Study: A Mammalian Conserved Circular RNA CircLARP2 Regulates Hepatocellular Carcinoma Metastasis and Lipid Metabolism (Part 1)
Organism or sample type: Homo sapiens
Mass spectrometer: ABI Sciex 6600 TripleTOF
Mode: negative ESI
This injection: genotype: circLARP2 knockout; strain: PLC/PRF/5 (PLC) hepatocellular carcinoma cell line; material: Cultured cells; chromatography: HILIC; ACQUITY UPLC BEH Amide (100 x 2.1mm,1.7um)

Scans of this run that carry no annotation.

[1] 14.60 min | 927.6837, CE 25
76.8753:37 112.0300:34 112.9849:999 119.9464:39 223.0186:32 301.9513:67 307.9660:33 799.6788:53

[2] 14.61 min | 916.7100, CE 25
102.9560:38 112.9849:119 255.2337:999 281.2485:62 283.2654:85 301.9452:41 365.3443:156 393.3759:528 624.4727:33 856.6815:458

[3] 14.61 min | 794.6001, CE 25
100.9326:170 115.9199:999 126.9040:278 158.9753:974 281.2496:198 458.1108:97

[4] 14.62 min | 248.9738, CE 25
112.9849:999 180.9100:40 248.9740:921

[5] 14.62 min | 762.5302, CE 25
112.9851:88 126.9044:999 253.2198:58 255.2348:40 702.5485:67

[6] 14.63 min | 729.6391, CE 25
91.0886:316 142.9296:290 244.9240:295 281.2498:999 282.2538:534 542.1698:310 598.8104:293

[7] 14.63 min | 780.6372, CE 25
103.9194:199 112.9849:999 307.2323:119 734.1820:128 734.5461:166

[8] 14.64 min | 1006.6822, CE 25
112.9848:999 180.9727:97 232.7495:68 266.0434:63 280.8130:53 919.7635:65

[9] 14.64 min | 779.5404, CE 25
87.9243:267 103.9194:587 159.9335:352 185.9491:333 419.4663:215 433.9831:194 495.3043:314 719.5246:262 733.5380:478 779.5403:999

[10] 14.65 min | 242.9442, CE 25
146.9607:254 174.9558:999

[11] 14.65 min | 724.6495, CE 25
89.0236:999 305.2498:33

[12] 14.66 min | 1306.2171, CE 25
110.8854:774 419.0500:783 707.8017:919 906.2404:999 1095.3075:823 1152.4258:799

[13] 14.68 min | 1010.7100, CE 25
112.9849:999

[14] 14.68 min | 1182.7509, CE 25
112.9848:999 174.9561:99 180.9738:132 280.2174:39 301.9033:76 340.6529:39 350.4317:38 353.7306:38 575.8820:46 678.8012:43 939.9154:56 1000.7677:134 1091.8284:47

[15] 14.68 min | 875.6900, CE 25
76.0752:39 168.0433:71 223.9808:41 281.2499:675 282.2530:336 365.3451:49 498.4639:42 815.6910:999

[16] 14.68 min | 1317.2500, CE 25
195.1828:999 418.6631:902 581.6168:853 828.2087:852 1275.9996:856

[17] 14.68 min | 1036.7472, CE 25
89.0238:475 101.0239:239 112.9850:471 119.0342:255 140.9127:169 179.0566:233 1000.7696:999 1036.7546:556

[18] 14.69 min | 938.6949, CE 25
112.9849:999 215.0770:66 546.7189:31

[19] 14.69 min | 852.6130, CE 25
240.8117:40 281.2495:999 305.2496:108 309.2832:57 337.3123:339 365.3441:102 391.3589:41 401.9431:41 520.3793:58 784.6287:443

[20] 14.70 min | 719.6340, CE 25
76.8624:231 84.0082:999 97.7904:234 99.8349:235 107.4468:249 151.3635:257 251.4786:263 282.3921:307 303.8031:250 634.6156:360

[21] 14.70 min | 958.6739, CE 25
75.9327:64 86.9715:67 112.9849:999 144.1273:59 217.7783:72 221.0847:70 268.7271:60 270.2404:69 610.5034:70

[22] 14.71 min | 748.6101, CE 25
112.9849:999 688.5538:56

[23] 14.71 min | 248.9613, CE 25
112.9849:999 180.9102:43

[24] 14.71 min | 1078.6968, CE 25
112.9849:999 180.9734:83 301.9041:103 386.9525:36 415.4216:37

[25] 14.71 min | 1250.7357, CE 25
112.9851:999 174.9564:261 180.9725:156 242.9437:134 350.7515:99 499.9488:86 741.3851:86 747.7778:97 1241.7993:101

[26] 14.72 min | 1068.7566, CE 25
89.0237:543 97.0631:172 101.0235:462 102.9561:904 112.9845:326 113.0240:206 119.0347:193 153.0034:152 174.9549:201 179.0548:243 186.9598:177 243.0486:220 331.2241:192 676.6658:238 1000.7629:999 1022.7356:238

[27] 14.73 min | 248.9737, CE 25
112.9849:999 248.9739:872

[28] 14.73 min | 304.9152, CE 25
146.9607:138 174.9559:999 304.9151:36

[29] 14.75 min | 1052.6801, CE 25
112.9849:999 180.9725:96

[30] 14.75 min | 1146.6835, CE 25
83.7831:62 112.9848:999 180.9735:81 181.5299:66 192.6886:66 739.7572:81

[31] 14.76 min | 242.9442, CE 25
146.9608:262 174.9559:999

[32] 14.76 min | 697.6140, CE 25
216.2293:999 248.9272:573 262.0359:624 292.9833:614 360.3934:538 415.9430:625 528.1906:679

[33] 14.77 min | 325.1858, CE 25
104.9528:29 105.8614:20 144.9038:31 174.9560:26 189.0080:256 208.9916:22 216.1929:29 325.1852:999

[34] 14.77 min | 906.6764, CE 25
113.9985:48 281.2496:999 303.2328:97 367.3602:280 420.6675:46 698.8068:41 757.5202:48 856.6785:324

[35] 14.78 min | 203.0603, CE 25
114.9382:76 118.9654:80 156.9988:65 158.9971:54 160.8931:35 161.0129:999 203.0606:251

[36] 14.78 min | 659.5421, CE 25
134.5543:387 148.3523:366 214.4423:999 268.1225:395 490.6843:341 606.1625:379

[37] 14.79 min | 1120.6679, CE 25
112.9849:999 150.9937:33 180.9733:126 190.1442:35 248.9606:54 331.2607:36 775.5672:37 848.8729:33 984.3904:36

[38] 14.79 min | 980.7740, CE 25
112.9852:101 198.1122:32 217.7803:50 253.2185:145 255.2346:60 281.2495:999 283.2667:51 288.2742:36 289.0723:38 471.1265:35 480.6672:32 747.3839:40 980.7695:282

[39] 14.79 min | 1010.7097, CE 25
112.9850:999 217.8555:31 281.2505:37 373.1398:31 793.5198:33 894.8342:36

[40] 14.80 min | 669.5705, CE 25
171.8628:623 266.3206:654 348.2186:637 574.0043:818 623.6225:999

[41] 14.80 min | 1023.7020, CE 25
112.9849:999 180.9728:121 281.2489:63 827.6989:102

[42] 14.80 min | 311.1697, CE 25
146.9608:85 174.9559:999 242.9434:34 311.1693:203

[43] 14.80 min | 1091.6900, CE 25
112.9849:999 180.9728:112 248.9606:49 777.9842:42

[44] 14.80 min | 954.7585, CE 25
76.9050:57 88.0816:60 112.9849:999 253.2188:476 255.2342:435 281.2493:806 283.2638:148 603.4434:82 954.7573:381

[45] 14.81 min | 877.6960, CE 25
78.9581:57 150.9202:44 168.0425:219 217.7840:51 276.7604:41 380.4093:44 804.8890:61 817.7083:57 827.7040:999 831.4897:45

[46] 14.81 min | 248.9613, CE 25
112.9849:999

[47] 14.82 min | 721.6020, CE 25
419.3983:999 609.0814:820 618.2394:857 626.7569:804 680.3829:813

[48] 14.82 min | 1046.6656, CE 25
76.9625:66 87.0073:58 89.0235:108 104.9530:72 118.9657:76 146.9604:336 174.9561:999 246.0367:83 433.3644:70 545.8582:73 1000.7733:251

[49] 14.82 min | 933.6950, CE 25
99.8586:450 281.2514:999 624.0869:537 883.7047:608

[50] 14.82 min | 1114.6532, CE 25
100.9859:50 112.9853:181 146.9606:173 174.9559:999 187.9702:67 242.9440:138 307.2595:59 695.2256:64 890.5256:72 1076.7220:64

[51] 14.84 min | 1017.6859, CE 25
146.9608:261 174.9559:999 263.2033:44 391.1035:43 435.3188:40 537.7749:43
